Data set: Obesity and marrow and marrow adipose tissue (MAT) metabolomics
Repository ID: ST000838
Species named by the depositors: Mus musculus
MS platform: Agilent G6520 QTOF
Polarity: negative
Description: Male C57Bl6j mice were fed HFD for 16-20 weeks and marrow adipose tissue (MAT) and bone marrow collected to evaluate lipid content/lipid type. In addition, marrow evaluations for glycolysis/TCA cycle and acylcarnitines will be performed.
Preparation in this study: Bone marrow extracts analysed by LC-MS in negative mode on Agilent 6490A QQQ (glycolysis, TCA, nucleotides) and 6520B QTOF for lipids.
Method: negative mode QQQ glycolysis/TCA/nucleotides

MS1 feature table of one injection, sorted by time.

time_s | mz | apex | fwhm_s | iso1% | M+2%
1770 | 446.245 | 9.2e2 | 8 | - | -
1771 | 299.822 | 8.4e2 | 27 | - | -
1771 | 195.038 | 8.4e2 | 12 | - | -
1772 | 530.319 | 1.2e3 | 6 | - | -
1772 | 317.097 | 1.0e3 | 13 | - | -
1772 | 272.884 | 9.8e2 | 7 | - | -
1772 | 275.112 | 8.5e2 | 7 | - | -
1773 | 471.259 | 8.4e2 | 49 | - | -
1774 | 328.022 | 8.2e2 | 11 | - | -
1775 | 729.363 | 8.0e2 | 163 | - | -
1776 | 419.213 | 9.4e2 | 18 | - | -
1776 | 317.092 | 9.3e2 | 11 | - | -
1776 | 637.342 | 8.8e2 | 45 | - | -
1777 | 505.280 | 1.1e3 | 50 | - | -
1777 | 474.249 | 8.7e2 | 17 | - | -
1777 | 753.381 | 7.8e2 | 89 | - | -
1778 | 530.310 | 1.1e3 | 56 | - | -
1778 | 326.027 | 1.1e3 | 11 | - | -
1778 | 177.042 | 9.8e2 | 61 | - | -
1778 | 442.870 | 9.6e2 | 84 | - | -
1779 | 490.278 | 1.1e3 | 16 | - | -
1779 | 488.966 | 8.0e2 | 72 | - | -
1781 | 250.982 | 1.6e3 | 15 | - | -
1781 | 430.977 | 1.5e3 | 15 | - | -
1781 | 491.275 | 7.8e2 | 43 | - | -
1782 | 276.053 | 1.2e3 | 23 | - | -
1783 | 494.974 | 8.5e2 | 79 | - | -
1784 | 297.155 | 1.0e3 | 71 | - | -
1784 | 621.327 | 9.7e2 | 11 | - | -
1785 | 517.283 | 1.3e3 | 32 | - | -
1785 | 317.096 | 1.0e3 | 35 | - | -
1786 | 529.293 | 1.6e3 | 140 | - | -
1786 | 331.099 | 1.3e3 | 13 | - | -
1786 | 358.158 | 9.5e2 | 133 | - | -
1786 | 219.846 | 8.9e2 | 47 | - | -
1786 | 438.970 | 8.4e2 | 8 | - | -
1786 | 329.927 | 7.7e2 | 64 | - | -
1787 | 621.322 | 1.1e3 | 70 | - | -
1787 | 360.147 | 8.2e2 | 5 | - | -
1788 | 671.334 | 9.4e2 | 11 | - | -
1788 | 372.137 | 8.9e2 | 38 | - | -
1789 | 233.061 | 9.5e2 | 4 | - | -
1789 | 474.257 | 9.2e2 | 15 | - | -
1789 | 275.105 | 8.4e2 | 20 | - | -
1790 | 253.019 | 1.3e3 | 15 | - | -
1790 | 255.822 | 1.2e3 | 8 | - | -
1790 | 504.283 | 1.2e3 | 19 | - | -
1790 | 272.888 | 1.0e3 | 30 | - | -
1792 | 331.921 | 8.9e2 | 45 | - | -
1792 | 352.862 | 8.7e2 | 23 | - | -
1792 | 663.352 | 8.4e2 | 11 | - | -
1792 | 447.270 | 8.3e2 | 7 | - | -
1793 | 444.977 | 1.7e3 | 90 | - | -
1793 | 259.923 | 1.6e3 | 117 | - | -
1793 | 517.279 | 1.2e3 | 53 | - | -
1794 | 488.283 | 2.0e3 | 79 | - | -
1795 | 265.149 | 1.5e3 | 58 | - | -
1795 | 209.068 | 8.4e2 | 8 | - | -
1796 | 255.824 | 1.3e3 | 40 | - | -
1797 | 250.046 | 8.4e2 | 8 | - | -
1798 | 473.272 | 1.1e3 | 11 | - | -
1798 | 697.348 | 8.4e2 | 6 | - | -
1798 | 514.288 | 7.7e2 | 28 | - | -
1799 | 671.341 | 1.0e3 | 9 | - | -
1800 | 430.976 | 1.6e3 | 50 | - | -
1801 | 538.961 | 1.1e3 | 57 | - | -
1802 | 462.270 | 1.2e3 | 60 | - | -
1802 | 588.957 | 7.9e2 | 56 | - | -
1803 | 531.300 | 8.5e2 | 21 | - | -
1803 | 275.107 | 8.1e2 | 15 | - | -
1805 | 341.035 | 1.2e3 | 39 | - | -
1805 | 663.350 | 9.4e2 | 57 | - | -
1806 | 250.981 | 1.4e3 | 25 | - | -
1806 | 272.885 | 1.1e3 | 16 | - | -
1807 | 446.240 | 8.2e2 | 16 | - | -
1808 | 502.266 | 9.7e2 | 14 | - | -
1808 | 504.288 | 8.5e2 | 7 | - | -
1809 | 119.020 | 1.4e3 | 100 | - | -
1809 | 250.048 | 9.1e2 | 8 | - | -
1810 | 388.135 | 1.4e3 | 110 | - | -
1810 | 431.177 | 9.4e2 | 12 | - | -
1810 | 155.948 | 9.2e2 | 81 | - | -
1811 | 486.256 | 1.5e3 | 141 | - | -
1811 | 304.065 | 1.1e3 | 23 | - | -
1811 | 490.282 | 9.7e2 | 25 | - | -
1812 | 331.920 | 9.8e2 | 69 | - | -
1812 | 499.276 | 8.2e2 | 13 | - | -
1813 | 241.218 | 9.3e2 | 20 | - | -
1814 | 445.234 | 9.6e2 | 20 | - | -
1814 | 458.223 | 8.1e2 | 31 | - | -
1815 | 209.066 | 1.3e3 | 252 | - | -
1815 | 276.052 | 1.2e3 | 81 | 28 | -
1815 | 309.104 | 1.1e3 | 25 | - | -
1815 | 407.282 | 1.0e3 | 53 | - | -
1816 | 281.250 | 1.2e3 | 9 | - | -
1817 | 621.322 | 1.1e3 | 17 | - | -
1817 | 472.247 | 1.1e3 | 19 | - | -
1818 | 338.898 | 1.2e3 | 98 | - | -
1819 | 250.982 | 1.3e3 | 13 | - | -
1820 | 365.892 | 1.2e3 | 280 | - | -
1821 | 331.101 | 1.3e3 | 31 | - | -
1822 | 330.977 | 1.6e3 | 22 | - | -
1822 | 697.355 | 9.0e2 | 71 | - | -
1825 | 346.880 | 1.3e3 | 30 | - | -
1825 | 309.102 | 9.9e2 | 22 | - | -
1825 | 390.131 | 8.1e2 | 6 | - | -
1825 | 419.212 | 8.1e2 | 22 | - | -
1826 | 313.910 | 1.4e3 | 19 | - | -
1826 | 250.044 | 8.3e2 | 8 | - | -
1828 | 293.179 | 9.3e2 | 17 | - | -
1829 | 250.978 | 1.1e3 | 8 | - | -
1829 | 227.200 | 9.6e2 | 7 | - | -
1829 | 530.313 | 8.6e2 | 9 | - | -
1829 | 671.338 | 8.1e2 | 26 | - | -
1829 | 235.924 | 7.7e2 | 37 | - | -
1831 | 472.251 | 1.2e3 | 22 | - | -
1831 | 250.041 | 8.6e2 | 5 | - | -
1831 | 480.974 | 8.2e2 | 125 | - | -
1832 | 270.906 | 1.1e3 | 7 | - | -
1832 | 297.030 | 9.5e2 | 72 | - | -
1833 | 177.041 | 8.8e2 | 14 | - | -
1834 | 263.060 | 7.8e2 | 9 | - | -
1836 | 329.094 | 1.5e3 | 18 | - | -
1836 | 341.034 | 1.2e3 | 44 | - | -
1837 | 462.271 | 1.0e3 | 58 | - | -
1838 | 505.278 | 7.9e2 | 17 | - | -
1839 | 250.982 | 1.3e3 | 14 | - | -
1840 | 311.170 | 1.5e3 | 32 | - | -
1840 | 255.825 | 1.4e3 | 55 | - | -
1840 | 504.283 | 7.8e2 | 11 | - | -
1840 | 446.243 | 7.7e2 | 10 | - | -
1841 | 502.260 | 1.1e3 | 28 | - | -
1841 | 530.304 | 7.8e2 | 9 | - | -
1842 | 330.979 | 2.0e3 | 11 | - | -
1842 | 285.097 | 8.3e2 | 16 | - | -
1843 | 313.911 | 1.4e3 | 74 | - | -
1843 | 227.203 | 1.0e3 | 74 | - | -
1843 | 235.922 | 8.0e2 | 19 | - | -
1844 | 338.902 | 9.9e2 | 13 | - | -
1844 | 293.178 | 8.0e2 | 16 | - | -
1844 | 474.244 | 7.7e2 | 12 | - | -
1845 | 253.019 | 1.4e3 | 53 | - | -
1845 | 588.960 | 7.7e2 | 84 | - | -
1846 | 442.867 | 8.9e2 | 17 | - | -
1846 | 372.137 | 8.6e2 | 56 | - | -
1846 | 275.108 | 7.8e2 | 28 | - | -
1847 | 515.286 | 1.3e3 | 57 | - | -
1848 | 329.097 | 1.2e3 | 15 | - | -
1849 | 380.980 | 1.6e3 | 9 | - | -
1851 | 289.914 | 1.5e3 | 12 | - | -
1851 | 488.278 | 1.3e3 | 20 | - | -
1853 | 331.104 | 1.2e3 | 21 | - | -
1854 | 119.020 | 1.2e3 | 36 | - | -
1855 | 250.983 | 1.3e3 | 8 | - | -
1855 | 329.093 | 1.1e3 | 5 | - | -
1855 | 317.096 | 8.7e2 | 5 | - | -
1856 | 517.280 | 9.9e2 | 58 | - | -
1857 | 346.881 | 1.1e3 | 88 | - | -
1859 | 195.036 | 1.0e3 | 29 | - | -
1859 | 445.235 | 1.0e3 | 51 | - | -
1860 | 276.934 | 1.1e3 | 158 | - | -
1862 | 199.806 | 1.1e3 | 51 | - | -
1864 | 272.886 | 1.4e3 | 74 | - | -
1864 | 233.061 | 8.9e2 | 14 | - | -
1865 | 177.041 | 9.6e2 | 22 | - | -
1865 | 671.340 | 8.0e2 | 95 | - | -
1866 | 193.055 | 9.3e2 | 53 | - | -
1867 | 294.892 | 9.4e2 | 155 | - | -
1868 | 329.097 | 1.2e3 | 24 | - | -
1868 | 501.272 | 1.2e3 | 7 | - | -
1868 | 250.043 | 9.7e2 | 12 | - | -
1868 | 275.106 | 8.7e2 | 9 | - | -
1868 | 390.131 | 8.4e2 | 51 | - | -
1868 | 331.925 | 7.9e2 | 24 | - | -
1869 | 472.250 | 1.1e3 | 74 | - | -
1869 | 316.068 | 1.1e3 | 10 | - | -
1869 | 235.924 | 8.4e2 | 83 | - | -
1869 | 462.277 | 7.9e2 | 14 | - | -
1870 | 502.259 | 8.4e2 | 16 | - | -
1871 | 304.066 | 1.0e3 | 146 | - | -
1872 | 488.285 | 1.5e3 | 8 | - | -
1872 | 195.035 | 8.9e2 | 53 | - | -
1873 | 311.171 | 1.5e3 | 20 | - | -
1873 | 281.251 | 9.7e2 | 59 | - | -
1874 | 265.152 | 9.3e2 | 15 | - | -
1875 | 341.037 | 1.2e3 | 22 | - | -
1875 | 171.139 | 8.7e2 | 60 | - | -
1876 | 275.111 | 8.0e2 | 8 | - | -
1877 | 356.996 | 1.3e3 | 108 | - | -
1879 | 531.297 | 7.7e2 | 21 | - | -
1881 | 313.909 | 1.1e3 | 20 | - | -
1881 | 275.108 | 8.4e2 | 34 | - | -
1882 | 444.979 | 1.0e3 | 53 | - | -
1882 | 281.249 | 8.4e2 | 9 | - | -
1887 | 338.899 | 1.2e3 | 124 | - | -
1887 | 458.226 | 8.1e2 | 44 | - | -
1887 | 128.037 | 8.0e2 | 6 | - | -
1888 | 136.935 | 9.1e2 | 144 | - | -
1889 | 198.956 | 1.3e3 | 55 | - | -
1889 | 513.296 | 9.5e2 | 38 | - | -
